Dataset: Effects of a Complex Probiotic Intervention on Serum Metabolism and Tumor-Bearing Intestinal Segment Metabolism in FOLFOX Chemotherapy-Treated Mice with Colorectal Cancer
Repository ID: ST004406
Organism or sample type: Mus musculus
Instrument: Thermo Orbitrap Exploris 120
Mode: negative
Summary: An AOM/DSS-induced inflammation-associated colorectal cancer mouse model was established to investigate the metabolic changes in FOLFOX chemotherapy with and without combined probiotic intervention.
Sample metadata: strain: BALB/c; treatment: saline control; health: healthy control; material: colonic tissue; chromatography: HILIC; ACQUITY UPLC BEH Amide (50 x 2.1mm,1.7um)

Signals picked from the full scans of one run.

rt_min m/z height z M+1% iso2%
2.82 1143.596 1.7e5 2 169 -
2.82 1019.582 1.7e5 2 95 -
2.82 183.138 1.6e5 - - -
2.82 893.570 1.3e5 1 85 -
2.83 771.058 1.1e6 1 23 36
2.83 896.072 9.7e5 - - -
2.83 787.030 6.9e5 1 22 -
2.83 181.028 3.5e5 - - -
2.83 205.064 3.0e5 - - -
2.83 331.263 3.0e5 1 28 -
2.83 403.101 2.6e5 - - -
2.83 307.263 1.6e5 - - -
2.83 1154.085 1.5e5 - - -
2.83 966.565 1.2e5 2 60 -
2.83 166.029 1.2e5 - - -
2.84 537.004 1.1e6 1 12 22
2.84 646.046 1.0e6 - - -
2.84 327.232 9.0e5 - - -
2.84 280.235 8.6e5 - - -
2.84 662.016 8.1e5 1 16 28
2.84 364.090 6.1e5 1 10 -
2.84 433.069 5.1e5 1 12 -
2.84 187.002 3.2e5 - - -
2.84 648.040 3.2e5 - - -
2.84 304.069 2.5e5 - - -
2.84 934.025 2.3e5 - - -
2.84 918.053 2.1e5 - - -
2.84 277.216 2.0e5 - - -
2.84 1059.038 1.8e5 - - -
2.84 206.030 1.7e5 - - -
2.85 396.004 1.2e6 1 22 29
2.85 411.981 1.1e6 1 8 14
2.85 346.989 9.0e5 - - -
2.85 331.011 8.3e5 1 17 20
2.85 242.051 6.4e5 - - -
2.85 683.998 4.0e5 - - -
2.85 809.011 3.4e5 1 20 44
2.85 793.037 3.1e5 1 24 44
2.85 668.027 3.0e5 - - -
2.85 493.984 2.8e5 - - -
2.85 322.113 1.9e5 - - -
2.85 267.019 1.6e5 - - -
2.85 268.015 1.5e5 - - -
2.85 699.969 1.4e5 - - -
2.85 545.000 1.1e5 - - -
2.86 281.995 1.3e6 1 6 6
2.86 558.983 6.7e5 1 15 23
2.86 417.999 6.0e5 1 8 13
2.86 433.973 5.3e5 - - -
2.86 333.986 3.6e5 1 18 21
2.86 275.031 3.4e5 - - -
2.86 543.012 3.3e5 - - -
2.86 478.007 2.3e5 1 26 -
2.86 574.955 2.2e5 - - -
2.86 580.970 2.1e5 - - -
2.86 88.004 2.1e5 - - -
2.86 705.976 1.9e5 - - -
2.86 830.990 1.6e5 - - -
2.86 320.061 1.5e5 - - -
2.86 449.947 1.4e5 - - -
2.86 385.221 1.4e5 - - -
2.86 564.996 1.3e5 - - -
2.86 721.950 1.2e5 - - -
2.86 509.959 1.1e5 - - -
2.86 435.970 1.1e5 - - -
2.86 690.001 1.1e5 - - -
2.86 846.963 1.1e5 - - -
2.87 209.948 6.6e5 1 11 14
2.87 302.072 6.5e5 1 11 -
2.87 301.201 5.9e5 - - -
2.87 117.075 5.5e5 - - -
2.87 217.082 4.3e5 - - -
2.87 428.991 3.6e5 - - -
2.87 368.115 3.3e5 - - -
2.87 349.963 3.1e5 - - -
2.87 258.082 2.8e5 - - -
2.87 221.984 2.7e5 - - -
2.87 413.014 2.7e5 - - -
2.87 274.060 2.2e5 - - -
2.87 267.145 2.1e5 - - -
2.87 353.005 1.9e5 - - -
2.87 496.957 1.5e5 - - -
2.87 198.074 1.5e5 - - -
2.87 368.980 1.3e5 - - -
2.87 163.999 1.3e5 - - -
2.87 271.967 1.3e5 - - -
2.87 323.076 1.1e5 - - -
2.87 480.980 1.1e5 - - -
2.89 266.018 9.4e5 - - -
2.89 206.010 7.6e5 1 6 -
2.89 355.980 2.1e5 - - -
2.89 379.972 1.7e5 - - -
2.89 475.122 1.5e5 - - -
2.89 510.993 1.5e5 - - -
2.89 431.966 1.4e5 - - -
2.89 444.965 1.3e5 - - -
2.90 182.031 7.3e5 1 5 -
2.90 363.997 5.0e5 1 12 12
2.90 284.970 3.8e5 - - -
2.90 348.021 3.6e5 1 21 18
2.90 350.108 2.8e5 1 30 -
2.90 268.993 2.7e5 - - -
2.90 446.000 2.1e5 - - -
2.90 306.096 1.9e5 - - -
2.90 424.007 1.6e5 - - -
2.90 276.101 1.5e5 - - -
2.90 371.954 1.4e5 - - -
2.90 350.995 1.2e5 - - -
2.90 430.024 1.2e5 - - -
2.90 288.012 1.1e5 - - -
2.91 180.066 1.5e6 - - -
2.91 167.020 7.4e5 1 5 -
2.91 341.082 7.1e5 1 11 -
2.91 224.958 5.0e5 - - -
2.91 491.154 3.8e5 - - -
2.91 343.036 2.6e5 - - -
2.91 366.972 1.8e5 - - -
2.91 461.975 1.4e5 - - -
2.91 329.027 1.2e5 - - -
2.92 174.992 2.3e5 - - -
2.92 262.069 2.3e5 - - -
2.92 374.991 1.5e5 - - -
2.92 426.161 1.3e5 - - -
2.92 278.043 1.2e5 - - -
2.92 265.043 1.2e5 - - -
2.93 219.977 8.5e5 1 4 -
2.93 299.005 5.9e5 1 8 -
2.93 283.028 5.4e5 1 18 14
2.93 218.006 3.8e5 - - -
2.93 203.999 3.6e5 1 12 18
2.93 359.013 3.4e5 1 23 11
2.93 381.006 2.5e5 - - -
2.93 99.006 2.1e5 - - -
2.93 365.030 2.0e5 - - -
2.93 222.951 1.9e5 - - -
2.93 116.928 1.7e5 - - -
2.93 301.979 1.6e5 - - -
2.93 286.002 1.4e5 - - -
2.93 441.016 1.3e5 - - -
2.93 223.019 1.3e5 - - -
2.93 383.981 1.2e5 - - -
2.93 240.035 1.1e5 - - -
2.93 478.984 1.1e5 - - -
2.94 247.093 3.8e5 - - -
2.94 238.049 1.9e5 - - -
2.94 244.077 1.3e5 - - -
2.94 223.082 1.0e5 - - -
2.95 256.067 9.6e5 - - -
2.95 202.071 7.7e5 - - -
2.95 236.004 6.3e5 1 8 -
2.95 143.991 4.3e5 - - -
2.95 244.129 3.7e5 - - -
2.95 236.052 3.0e5 - - -
2.95 315.080 2.6e5 - - -
2.95 352.056 2.5e5 - - -
2.95 253.030 2.0e5 - - -
2.95 316.088 1.9e5 - - -
2.95 226.996 1.8e5 - - -
2.95 173.093 1.4e5 - - -
2.95 243.061 1.1e5 - - -
2.95 199.072 1.1e5 - - -
2.97 215.128 5.4e5 - - -
2.97 272.044 4.7e5 - - -
2.97 224.067 4.4e5 - - -
2.97 135.029 2.5e5 - - -
2.97 128.071 2.5e5 - - -
2.97 354.046 2.2e5 - - -
2.97 344.037 2.1e5 - - -
2.97 360.106 1.6e5 - - -
2.97 196.059 1.6e5 - - -
2.97 370.021 1.1e5 - - -
2.98 283.068 5.7e5 - - -
2.98 270.083 1.9e5 - - -
2.98 452.022 1.3e5 - - -
2.99 116.035 1.3e6 - - -
2.99 162.939 1.1e6 - - -
2.99 334.837 5.5e5 - - -
2.99 376.905 4.4e5 - - -
2.99 120.048 4.0e5 - - -
2.99 278.928 3.8e5 - - -
2.99 395.853 3.8e5 - - -
2.99 314.979 2.3e5 - - -
2.99 215.007 1.3e5 - - -
2.99 165.019 1.2e5 - - -
3.00 75.008 1.5e6 - - -
3.00 155.020 1.1e6 - - -
3.00 94.980 1.3e5 - - -
3.01 148.040 2.1e5 - - -
3.01 307.122 1.7e5 - - -
3.01 808.230 1.4e5 - - -
3.02 87.008 1.3e6 - - -
3.02 159.965 9.5e5 1 9 -
3.02 212.032 8.1e5 - - -
3.02 434.946 6.3e5 - - -
3.02 736.790 5.9e5 - - -
3.02 336.970 5.1e5 - - -
3.02 426.160 5.0e5 - - -
3.02 129.019 4.6e5 - - -
3.02 171.077 4.6e5 - - -
3.02 214.048 4.3e5 - - -
